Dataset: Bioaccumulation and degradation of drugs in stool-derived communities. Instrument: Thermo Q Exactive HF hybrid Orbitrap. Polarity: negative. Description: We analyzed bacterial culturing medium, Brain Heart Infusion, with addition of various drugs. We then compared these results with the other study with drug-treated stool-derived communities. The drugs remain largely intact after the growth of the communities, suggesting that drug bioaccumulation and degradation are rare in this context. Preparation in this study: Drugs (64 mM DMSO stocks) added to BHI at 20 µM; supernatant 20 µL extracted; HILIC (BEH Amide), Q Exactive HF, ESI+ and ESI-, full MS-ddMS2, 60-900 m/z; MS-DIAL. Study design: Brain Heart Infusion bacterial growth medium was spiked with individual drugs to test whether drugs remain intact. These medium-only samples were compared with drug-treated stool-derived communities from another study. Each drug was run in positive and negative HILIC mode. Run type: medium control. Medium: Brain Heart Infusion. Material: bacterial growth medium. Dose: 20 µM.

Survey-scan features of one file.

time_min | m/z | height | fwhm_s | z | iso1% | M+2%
0.34 | 100.933 | 1.4e6 | 4 | - | - | -
0.34 | 187.941 | 9.8e5 | 2 | - | - | -
0.34 | 173.926 | 9.4e5 | 2 | - | - | -
0.34 | 144.923 | 8.5e5 | 4 | - | - | -
0.34 | 299.919 | 7.8e5 | 1 | 1 | 14 | -
0.34 | 232.931 | 4.5e5 | 2 | 1 | 22 | -
0.34 | 362.876 | 4.1e5 | 3 | 1 | 22 | -
0.34 | 163.897 | 3.3e5 | 1 | - | - | -
0.34 | 221.903 | 3.0e5 | 1 | - | - | -
0.34 | 117.928 | 2.7e5 | 2 | - | - | -
0.34 | 129.936 | 2.6e5 | 2 | - | - | -
0.34 | 218.929 | 2.5e5 | 1 | - | - | -
0.34 | 150.941 | 2.5e5 | 1 | - | - | -
0.34 | 229.937 | 2.3e5 | 3 | - | - | -
0.34 | 146.965 | 2.2e5 | 1 | - | - | -
0.34 | 116.920 | 2.0e5 | 2 | - | - | -
0.34 | 207.931 | 1.8e5 | 2 | - | - | -
0.34 | 140.912 | 1.8e5 | 1 | - | - | -
0.34 | 101.933 | 1.4e5 | 4 | - | - | -
0.34 | 257.035 | 1.5e6 | 1 | 1 | 11 | 14
0.34 | 231.033 | 3.2e5 | 2 | - | - | -
0.34 | 282.959 | 2.5e5 | 3 | - | - | -
0.34 | 215.033 | 1.8e5 | 3 | - | - | -
0.34 | 277.021 | 1.5e5 | 2 | - | - | -
0.35 | 203.002 | 6.5e5 | 2 | 1 | 7 | -
0.35 | 258.916 | 3.3e5 | 5 | - | - | -
0.35 | 135.970 | 2.7e5 | 3 | - | - | -
0.35 | 240.911 | 2.1e5 | 3 | - | - | -
0.35 | 326.904 | 1.3e5 | 4 | - | - | -
0.36 | 587.383 | 2.5e5 | 2 | 1 | 40 | -
0.36 | 188.986 | 2.4e5 | 2 | - | - | -
0.37 | 173.104 | 4.5e5 | 9 | - | - | -
0.37 | 180.899 | 2.6e5 | 3 | - | - | -
0.37 | 233.154 | 3.8e5 | 3 | 1 | 16 | -
0.37 | 180.030 | 3.5e5 | 2 | - | - | -
0.37 | 220.147 | 2.0e5 | 2 | - | - | -
0.37 | 250.145 | 1.9e5 | 2 | - | - | -
0.37 | 180.973 | 1.7e5 | 4 | - | - | -
0.38 | 567.392 | 5.9e5 | 2 | 1 | 36 | -
0.38 | 365.216 | 4.5e5 | 2 | 1 | 28 | -
0.38 | 381.211 | 3.4e5 | 2 | - | - | -
0.39 | 239.129 | 3.6e5 | 2 | - | - | -
0.39 | 96.959 | 2.1e5 | 22 | - | - | -
0.40 | 403.307 | 1.5e6 | 2 | 1 | 21 | -
0.40 | 547.017 | 9.1e5 | 2 | 1 | 25 | 51
0.40 | 387.115 | 4.9e5 | 9 | 1 | 17 | -
0.40 | 545.019 | 4.7e5 | 2 | - | - | -
0.40 | 383.227 | 2.2e5 | 2 | - | - | -
0.40 | 498.229 | 2.1e5 | 2 | - | - | -
0.40 | 265.148 | 1.9e5 | 2 | - | - | -
0.40 | 375.275 | 1.3e6 | 2 | 1 | 22 | -
0.40 | 365.246 | 6.7e5 | 2 | 1 | 23 | 27
0.40 | 417.286 | 4.8e5 | 2 | - | - | -
0.40 | 104.034 | 4.7e5 | 10 | - | - | -
0.40 | 179.056 | 3.9e5 | 11 | - | - | -
0.40 | 141.045 | 3.2e5 | 2 | - | - | -
0.40 | 186.056 | 3.2e5 | 2 | - | - | -
0.40 | 196.007 | 2.7e5 | 2 | - | - | -
0.40 | 470.198 | 1.4e5 | 2 | - | - | -
0.41 | 293.176 | 1.0e6 | 2 | - | - | -
0.41 | 228.103 | 6.9e5 | 1 | - | - | -
0.41 | 290.119 | 6.6e5 | 1 | - | - | -
0.41 | 194.118 | 6.5e5 | 2 | - | - | -
0.41 | 309.171 | 6.2e5 | 2 | - | - | -
0.41 | 118.029 | 4.3e5 | 3 | - | - | -
0.41 | 253.145 | 3.7e5 | 2 | - | - | -
0.41 | 337.030 | 2.0e5 | 5 | - | - | -
0.41 | 323.014 | 1.7e5 | 6 | - | - | -
0.41 | 319.039 | 1.7e5 | 4 | - | - | -
0.41 | 202.051 | 1.5e5 | 3 | - | - | -
0.42 | 204.066 | 1.6e6 | 2 | 1 | 11 | -
0.42 | 172.040 | 1.4e6 | 2 | - | - | -
0.42 | 141.001 | 1.3e6 | 1 | - | - | -
0.42 | 180.066 | 1.1e6 | 2 | - | - | -
0.42 | 214.087 | 8.2e5 | 1 | - | - | -
0.42 | 122.024 | 7.6e5 | 3 | - | - | -
0.42 | 121.004 | 6.9e5 | 1 | - | - | -
0.42 | 135.044 | 6.3e5 | 1 | - | - | -
0.42 | 367.231 | 5.7e5 | 2 | 1 | 28 | -
0.42 | 276.124 | 5.7e5 | 2 | - | - | -
0.42 | 198.150 | 5.4e5 | 2 | - | - | -
0.42 | 184.134 | 5.2e5 | 2 | - | - | -
0.42 | 431.184 | 5.0e5 | 2 | - | - | -
0.42 | 166.087 | 4.6e5 | 2 | - | - | -
0.42 | 255.026 | 3.7e5 | 3 | - | - | -
0.42 | 341.208 | 3.0e5 | 2 | - | - | -
0.42 | 305.023 | 2.5e5 | 5 | - | - | -
0.42 | 283.021 | 1.9e5 | 3 | - | - | -
0.42 | 206.082 | 1.9e5 | 3 | - | - | -
0.42 | 227.129 | 1.7e5 | 2 | - | - | -
0.42 | 269.042 | 1.6e5 | 1 | - | - | -
0.42 | 150.055 | 1.6e6 | 3 | 1 | 8 | -
0.42 | 149.024 | 1.5e6 | 2 | - | - | -
0.42 | 144.991 | 1.2e6 | 2 | - | - | -
0.42 | 164.035 | 1.1e6 | 3 | - | - | -
0.42 | 186.040 | 1.1e6 | 2 | - | - | -
0.42 | 123.008 | 1.0e6 | 2 | - | - | -
0.42 | 191.019 | 1.0e6 | 2 | - | - | -
0.42 | 459.281 | 9.6e5 | 2 | 1 | 30 | -
0.42 | 181.050 | 9.4e5 | 2 | - | - | -
0.42 | 79.956 | 9.3e5 | 2 | - | - | -
0.42 | 146.045 | 9.3e5 | 16 | - | - | -
0.42 | 153.022 | 8.7e5 | 2 | - | - | -
0.42 | 223.020 | 8.5e5 | 2 | - | - | -
0.42 | 209.004 | 8.5e5 | 2 | - | - | -
0.42 | 277.184 | 8.3e5 | 2 | 1 | 14 | -
0.42 | 176.998 | 7.8e5 | 2 | - | - | -
0.42 | 226.018 | 7.6e5 | 2 | - | - | -
0.42 | 291.200 | 7.4e5 | 2 | - | - | -
0.42 | 428.187 | 7.4e5 | 2 | 1 | 21 | -
0.42 | 217.018 | 6.7e5 | 2 | - | - | -
0.42 | 299.161 | 6.6e5 | 2 | - | - | -
0.42 | 153.019 | 6.6e5 | 2 | - | - | -
0.42 | 191.013 | 6.5e5 | 2 | - | - | -
0.42 | 313.177 | 6.5e5 | 2 | - | - | -
0.42 | 249.985 | 6.2e5 | 2 | - | - | -
0.42 | 172.080 | 6.2e5 | 2 | - | - | -
0.42 | 241.010 | 6.1e5 | 3 | - | - | -
0.42 | 214.108 | 6.1e5 | 2 | - | - | -
0.42 | 92.995 | 6.0e5 | 2 | - | - | -
0.42 | 201.022 | 5.9e5 | 2 | - | - | -
0.42 | 151.022 | 5.7e5 | 2 | - | - | -
0.42 | 190.897 | 4.9e5 | 1 | - | - | -
0.42 | 137.024 | 4.8e5 | 1 | - | - | -
0.42 | 128.996 | 4.7e5 | 2 | - | - | -
0.42 | 311.169 | 4.4e5 | 2 | - | - | -
0.42 | 205.029 | 4.4e5 | 2 | - | - | -
0.42 | 179.035 | 4.3e5 | 3 | - | - | -
0.42 | 214.145 | 4.3e5 | 2 | - | - | -
0.42 | 109.029 | 4.3e5 | 2 | - | - | -
0.42 | 305.216 | 4.1e5 | 2 | - | - | -
0.42 | 173.093 | 3.7e5 | 2 | - | - | -
0.42 | 273.017 | 3.7e5 | 4 | - | - | -
0.42 | 132.029 | 3.7e5 | 9 | - | - | -
0.42 | 259.001 | 3.5e5 | 3 | - | - | -
0.42 | 262.145 | 3.2e5 | 2 | - | - | -
0.42 | 239.015 | 3.0e5 | 2 | - | - | -
0.42 | 188.071 | 3.0e5 | 3 | - | - | -
0.42 | 281.025 | 2.7e5 | 2 | - | - | -
0.42 | 179.002 | 2.7e5 | 2 | - | - | -
0.42 | 226.995 | 2.6e5 | 4 | - | - | -
0.42 | 204.993 | 2.4e5 | 2 | - | - | -
0.42 | 207.008 | 2.4e5 | 2 | - | - | -
0.42 | 237.036 | 2.4e5 | 2 | - | - | -
0.42 | 267.010 | 2.3e5 | 2 | - | - | -
0.42 | 333.018 | 2.3e5 | 3 | - | - | -
0.42 | 483.103 | 2.2e5 | 2 | - | - | -
0.42 | 313.032 | 2.2e5 | 2 | - | - | -
0.42 | 271.021 | 2.2e5 | 3 | - | - | -
0.42 | 251.015 | 2.2e5 | 3 | - | - | -
0.42 | 269.005 | 2.2e5 | 2 | - | - | -
0.42 | 331.022 | 2.2e5 | 2 | - | - | -
0.42 | 287.032 | 2.1e5 | 4 | - | - | -
0.42 | 219.009 | 2.1e5 | 3 | - | - | -
0.42 | 236.999 | 2.1e5 | 2 | - | - | -
0.42 | 301.012 | 2.1e5 | 3 | - | - | -
0.42 | 299.016 | 2.0e5 | 3 | - | - | -
0.42 | 349.013 | 1.9e5 | 2 | - | - | -
0.42 | 221.024 | 1.9e5 | 2 | - | - | -
0.42 | 265.031 | 1.9e5 | 1 | - | - | -
0.42 | 257.006 | 1.8e5 | 2 | - | - | -
0.42 | 297.037 | 1.8e5 | 2 | - | - | -
0.42 | 363.029 | 1.7e5 | 3 | - | - | -
0.42 | 171.007 | 1.6e5 | 2 | - | - | -
0.42 | 253.031 | 1.6e5 | 2 | - | - | -
0.42 | 297.153 | 1.6e5 | 2 | - | - | -
0.42 | 263.083 | 1.6e5 | 2 | - | - | -
0.42 | 175.002 | 1.6e5 | 2 | - | - | -
0.42 | 345.038 | 1.5e5 | 2 | - | - | -
0.42 | 317.007 | 1.5e5 | 3 | - | - | -
0.42 | 321.018 | 1.4e5 | 6 | - | - | -
0.42 | 235.003 | 1.4e5 | 2 | - | - | -
0.42 | 173.023 | 1.4e5 | 3 | - | - | -
0.42 | 152.996 | 1.4e5 | 3 | - | - | -
0.42 | 303.028 | 1.4e5 | 3 | - | - | -
0.42 | 135.006 | 1.4e5 | 2 | - | - | -
0.42 | 365.024 | 1.3e5 | 4 | - | - | -
0.42 | 268.131 | 1.3e5 | 2 | - | - | -
0.42 | 397.031 | 1.3e5 | 4 | - | - | -
0.43 | 174.056 | 1.0e6 | 3 | - | - | -
0.43 | 249.153 | 1.0e6 | 2 | - | - | -
0.43 | 183.848 | 8.6e5 | 1 | - | - | -
0.43 | 172.991 | 6.6e5 | 2 | - | - | -
0.43 | 135.970 | 6.5e5 | 8 | - | - | -
0.43 | 224.935 | 6.2e5 | 2 | - | - | -
0.43 | 235.926 | 5.7e5 | 2 | - | - | -
0.43 | 185.845 | 5.3e5 | 1 | - | - | -
0.43 | 354.240 | 4.8e5 | 2 | - | - | -
0.43 | 266.964 | 4.7e5 | 2 | - | - | -
0.43 | 329.234 | 4.4e5 | 2 | - | - | -
0.43 | 230.013 | 4.3e5 | 2 | - | - | -
0.43 | 299.919 | 4.2e5 | 2 | - | - | -
0.43 | 188.002 | 4.1e5 | 2 | - | - | -
0.43 | 165.019 | 3.5e5 | 3 | - | - | -
0.43 | 239.997 | 3.2e5 | 2 | - | - | -
0.43 | 325.185 | 3.0e5 | 2 | - | - | -
0.43 | 309.044 | 2.8e5 | 2 | - | - | -
0.43 | 336.859 | 2.8e5 | 2 | - | - | -
0.43 | 252.948 | 2.7e5 | 3 | - | - | -
0.43 | 212.002 | 2.0e5 | 3 | - | - | -
0.43 | 165.066 | 1.9e5 | 4 | - | - | -
0.43 | 130.992 | 1.9e5 | 37 | - | - | -
0.43 | 319.231 | 1.7e5 | 2 | - | - | -
0.43 | 381.019 | 1.6e5 | 3 | - | - | -
0.43 | 351.009 | 1.6e5 | 5 | - | - | -
0.43 | 247.120 | 1.5e5 | 3 | - | - | -
0.43 | 123.027 | 1.5e5 | 2 | - | - | -
0.43 | 285.000 | 1.4e5 | 3 | - | - | -
0.43 | 249.018 | 1.4e5 | 10 | - | - | -
0.44 | 213.070 | 8.7e5 | 3 | - | - | -
0.44 | 175.061 | 8.6e5 | 3 | - | - | -
0.44 | 102.948 | 4.3e5 | 11 | - | - | -
0.44 | 167.046 | 3.0e5 | 2 | - | - | -
0.45 | 181.098 | 1.5e6 | 6 | 1 | 10 | -
0.45 | 128.948 | 1.0e6 | 2 | - | - | -
0.45 | 130.943 | 6.5e5 | 3 | - | - | -
0.45 | 189.858 | 5.7e5 | 3 | - | - | -
0.45 | 257.819 | 3.8e5 | 2 | - | - | -
0.45 | 173.926 | 3.8e5 | 3 | - | - | -
0.45 | 248.922 | 2.3e5 | 3 | - | - | -
0.45 | 256.131 | 2.2e5 | 11 | - | - | -
0.45 | 229.937 | 2.1e5 | 9 | - | - | -
0.45 | 139.006 | 1.9e5 | 2 | - | - | -
0.45 | 277.062 | 1.8e5 | 2 | - | - | -
0.45 | 119.975 | 1.5e5 | 2 | - | - | -
0.45 | 99.925 | 1.4e5 | 4 | - | - | -
0.45 | 404.105 | 1.4e5 | 2 | - | - | -
0.45 | 172.867 | 1.4e5 | 2 | - | - | -
0.45 | 187.861 | 8.3e5 | 3 | - | - | -
0.45 | 242.013 | 6.5e5 | 3 | - | - | -
0.45 | 255.822 | 3.5e5 | 2 | - | - | -
0.45 | 180.899 | 2.7e5 | 5 | - | - | -
0.45 | 128.959 | 1.9e5 | 11 | - | - | -
0.45 | 170.870 | 1.6e5 | 3 | - | - | -
0.45 | 136.909 | 1.6e5 | 3 | - | - | -
0.46 | 162.839 | 1.5e6 | 4 | - | - | -
0.46 | 94.994 | 1.3e6 | 4 | - | - | -
0.46 | 187.941 | 7.4e5 | 10 | - | - | -
0.46 | 123.008 | 6.6e5 | 3 | - | - | -
0.46 | 164.836 | 5.4e5 | 3 | - | - | -
0.46 | 129.019 | 4.5e5 | 3 | - | - | -
0.46 | 215.033 | 4.3e5 | 3 | - | - | -
0.46 | 146.965 | 4.3e5 | 3 | - | - | -
0.46 | 115.003 | 3.7e5 | 2 | - | - | -
0.46 | 198.150 | 3.5e5 | 2 | - | - | -
0.46 | 167.931 | 3.3e5 | 3 | - | - | -
0.46 | 151.051 | 2.9e5 | 5 | - | - | -
0.46 | 225.061 | 2.5e5 | 12 | - | - | -
0.46 | 102.956 | 2.0e5 | 3 | - | - | -
0.46 | 204.028 | 2.0e5 | 4 | - | - | -
0.46 | 159.012 | 1.8e5 | 5 | - | - | -
0.46 | 132.867 | 1.7e5 | 10 | - | - | -
0.46 | 359.088 | 1.5e5 | 2 | - | - | -
0.46 | 99.044 | 1.4e5 | 2 | - | - | -
0.46 | 129.975 | 1.3e5 | 2 | - | - | -
0.46 | 197.808 | 1.3e5 | 2 | - | - | -
0.47 | 231.089 | 1.2e6 | 4 | 1 | 12 | -
0.47 | 214.087 | 1.2e6 | 2 | 1 | 14 | -
0.47 | 116.928 | 9.8e5 | 6 | - | - | -
0.47 | 222.113 | 5.0e5 | 2 | - | - | -
0.47 | 140.985 | 3.0e5 | 3 | - | - | -
0.47 | 154.050 | 2.9e5 | 6 | - | - | -
0.47 | 256.192 | 2.7e5 | 2 | - | - | -
0.47 | 421.187 | 2.4e5 | 2 | - | - | -
0.47 | 240.911 | 1.7e5 | 3 | - | - | -
0.47 | 217.030 | 1.6e5 | 6 | - | - | -
0.47 | 119.946 | 1.6e5 | 3 | - | - | -
0.47 | 377.086 | 1.5e5 | 6 | - | - | -
0.47 | 221.903 | 1.3e5 | 5 | - | - | -
0.47 | 208.098 | 1.1e6 | 2 | 1 | 11 | -
0.47 | 184.134 | 7.8e5 | 2 | - | - | -
0.47 | 198.059 | 2.5e5 | 2 | - | - | -
0.47 | 152.071 | 2.4e5 | 3 | - | - | -
0.48 | 138.055 | 1.2e6 | 2 | - | - | -
0.48 | 173.081 | 1.1e6 | 2 | - | - | -
0.48 | 313.177 | 1.1e6 | 2 | 1 | 16 | -
0.48 | 172.080 | 1.1e6 | 2 | - | - | -
0.48 | 228.160 | 9.5e5 | 2 | - | - | -
0.48 | 276.124 | 8.0e5 | 2 | - | - | -
0.48 | 189.040 | 5.1e5 | 5 | - | - | -
0.48 | 112.040 | 4.9e5 | 2 | - | - | -
0.48 | 194.082 | 3.8e5 | 3 | - | - | -
0.48 | 262.109 | 3.6e5 | 2 | - | - | -
0.48 | 170.118 | 3.5e5 | 2 | - | - | -
0.48 | 171.066 | 2.2e5 | 7 | - | - | -
0.48 | 137.035 | 2.0e5 | 9 | - | - | -
0.48 | 291.106 | 1.5e5 | 3 | - | - | -
0.49 | 159.102 | 1.2e6 | 3 | 1 | 10 | -
0.49 | 226.108 | 8.4e5 | 3 | 1 | 11 | -
0.49 | 260.096 | 6.2e5 | 2 | - | - | -
0.49 | 115.039 | 5.8e5 | 3 | - | - | -
0.49 | 341.021 | 5.0e5 | 3 | 1 | 21 | -
0.49 | 158.064 | 3.6e5 | 2 | - | - | -
0.49 | 256.098 | 3.4e5 | 3 | - | - | -
0.49 | 258.052 | 2.8e5 | 2 | - | - | -
0.49 | 206.064 | 2.5e5 | 2 | - | - | -
0.49 | 169.050 | 2.4e5 | 2 | - | - | -
0.49 | 325.966 | 2.4e5 | 3 | - | - | -
0.49 | 325.176 | 2.2e5 | 2 | - | - | -
0.49 | 306.036 | 1.9e5 | 2 | - | - | -
0.49 | 255.088 | 1.5e5 | 2 | - | - | -
0.49 | 233.043 | 1.4e5 | 3 | - | - | -
0.49 | 327.963 | 1.4e5 | 2 | - | - | -
0.49 | 268.081 | 1.1e6 | 2 | 1 | 11 | -
0.49 | 214.145 | 1.1e6 | 2 | - | - | -
0.49 | 401.193 | 7.7e5 | 2 | 1 | 16 | -
0.49 | 283.076 | 4.8e5 | 2 | - | - | -
0.49 | 182.118 | 3.5e5 | 3 | - | - | -
0.49 | 423.176 | 2.9e5 | 2 | - | - | -
0.49 | 248.093 | 2.8e5 | 4 | - | - | -
0.49 | 500.262 | 2.5e5 | 2 | - | - | -
0.49 | 380.157 | 2.5e5 | 2 | - | - | -
0.49 | 285.071 | 2.0e5 | 2 | - | - | -
0.49 | 157.086 | 1.8e5 | 2 | - | - | -
0.49 | 295.015 | 1.6e5 | 2 | - | - | -
0.49 | 369.167 | 1.5e5 | 2 | - | - | -
0.49 | 266.140 | 1.4e5 | 2 | - | - | -
0.49 | 435.177 | 1.4e5 | 2 | - | - | -
0.49 | 201.090 | 1.4e5 | 2 | - | - | -
0.49 | 335.138 | 1.3e5 | 2 | - | - | -
0.49 | 336.068 | 1.3e5 | 2 | - | - | -
0.50 | 239.140 | 1.3e6 | 3 | 1 | 12 | -
0.50 | 190.087 | 7.9e5 | 5 | 1 | 14 | -
0.50 | 262.145 | 7.2e5 | 3 | 1 | 23 | -
0.50 | 212.093 | 5.6e5 | 5 | - | - | -
0.50 | 128.107 | 4.1e5 | 3 | - | - | -
0.50 | 300.018 | 3.5e5 | 3 | - | - | -
0.50 | 387.178 | 2.9e5 | 4 | - | - | -
0.50 | 130.032 | 2.8e5 | 4 | - | - | -
0.50 | 168.102 | 2.4e5 | 6 | - | - | -
0.50 | 332.136 | 2.1e5 | 2 | - | - | -
0.50 | 242.082 | 2.0e5 | 3 | - | - | -
0.50 | 353.101 | 2.0e5 | 2 | - | - | -
0.50 | 125.060 | 2.0e5 | 2 | - | - | -
0.50 | 228.070 | 1.3e5 | 21 | - | - | -
0.51 | 401.230 | 9.8e5 | 2 | - | - | -
0.51 | 145.086 | 5.6e5 | 3 | - | - | -
0.51 | 153.022 | 4.7e5 | 2 | - | - | -
0.51 | 248.129 | 2.9e5 | 3 | - | - | -
0.51 | 268.117 | 2.2e5 | 3 | - | - | -
0.51 | 239.997 | 2.1e5 | 2 | - | - | -
0.51 | 237.124 | 1.9e5 | 5 | - | - | -
0.51 | 236.105 | 1.7e5 | 3 | - | - | -
0.51 | 341.135 | 1.6e5 | 2 | - | - | -
0.51 | 347.162 | 1.6e5 | 2 | - | - | -
0.51 | 210.113 | 1.6e5 | 5 | - | - | -
0.51 | 114.092 | 1.5e5 | 5 | - | - | -
0.51 | 162.982 | 1.4e5 | 25 | - | - | -
0.51 | 172.061 | 1.2e6 | 2 | - | - | -
0.51 | 162.055 | 1.0e6 | 7 | 1 | 10 | -
0.51 | 285.146 | 8.4e5 | 6 | 1 | 18 | -
0.51 | 197.045 | 8.2e5 | 7 | - | - | -
0.51 | 314.122 | 3.1e5 | 2 | - | - | -
0.51 | 387.214 | 2.6e5 | 3 | - | - | -
0.51 | 201.113 | 2.5e5 | 3 | - | - | -
0.51 | 256.119 | 2.5e5 | 3 | - | - | -
0.51 | 269.060 | 2.3e5 | 3 | - | - | -
0.51 | 435.214 | 2.2e5 | 3 | - | - | -
0.51 | 194.045 | 2.0e5 | 11 | - | - | -
0.51 | 269.187 | 1.9e5 | 4 | - | - | -
0.51 | 331.133 | 1.6e5 | 3 | - | - | -
0.51 | 246.117 | 1.5e5 | 2 | - | - | -
0.51 | 139.039 | 1.5e5 | 3 | - | - | -
0.51 | 333.146 | 1.4e5 | 3 | - | - | -
0.52 | 343.049 | 1.0e6 | 2 | - | - | -
0.52 | 141.038 | 5.6e5 | 2 | - | - | -
0.52 | 157.050 | 5.2e5 | 4 | - | - | -
0.52 | 178.051 | 3.8e5 | 5 | - | - | -
0.52 | 194.997 | 3.8e5 | 3 | - | - | -
0.52 | 143.034 | 3.2e5 | 4 | - | - | -
0.52 | 370.068 | 3.0e5 | 2 | - | - | -
0.52 | 267.135 | 2.0e5 | 9 | - | - | -
0.52 | 250.120 | 1.7e5 | 4 | - | - | -
0.52 | 181.061 | 1.5e5 | 5 | - | - | -
0.52 | 154.070 | 1.4e5 | 3 | - | - | -
0.52 | 179.071 | 1.3e5 | 5 | - | - | -
0.53 | 187.097 | 1.3e6 | 2 | - | - | -
0.53 | 128.948 | 9.9e5 | 2 | - | - | -
0.53 | 354.240 | 9.9e5 | 3 | 1 | 19 | -
0.53 | 230.082 | 5.8e5 | 7 | - | - | -
0.53 | 244.098 | 5.4e5 | 5 | - | - | -
0.53 | 259.192 | 4.9e5 | 2 | - | - | -
0.53 | 199.058 | 4.5e5 | 3 | - | - | -
0.53 | 93.034 | 4.4e5 | 4 | - | - | -
0.53 | 391.034 | 4.3e5 | 2 | - | - | -
0.53 | 345.047 | 3.3e5 | 2 | - | - | -
0.53 | 269.114 | 3.1e5 | 6 | - | - | -
0.53 | 230.996 | 3.0e5 | 4 | - | - | -
0.53 | 119.975 | 2.7e5 | 2 | - | - | -
0.53 | 127.951 | 2.5e5 | 2 | - | - | -
0.53 | 396.214 | 2.5e5 | 3 | - | - | -
0.53 | 322.177 | 2.2e5 | 4 | - | - | -
0.53 | 231.160 | 2.1e5 | 3 | - | - | -
0.53 | 388.225 | 2.0e5 | 2 | - | - | -
0.53 | 327.006 | 2.0e5 | 4 | - | - | -
0.53 | 272.114 | 2.0e5 | 3 | - | - | -
0.53 | 352.188 | 1.8e5 | 4 | - | - | -
0.53 | 199.097 | 1.8e5 | 3 | - | - | -
0.53 | 213.994 | 1.8e5 | 2 | - | - | -
0.53 | 196.098 | 1.5e5 | 7 | - | - | -
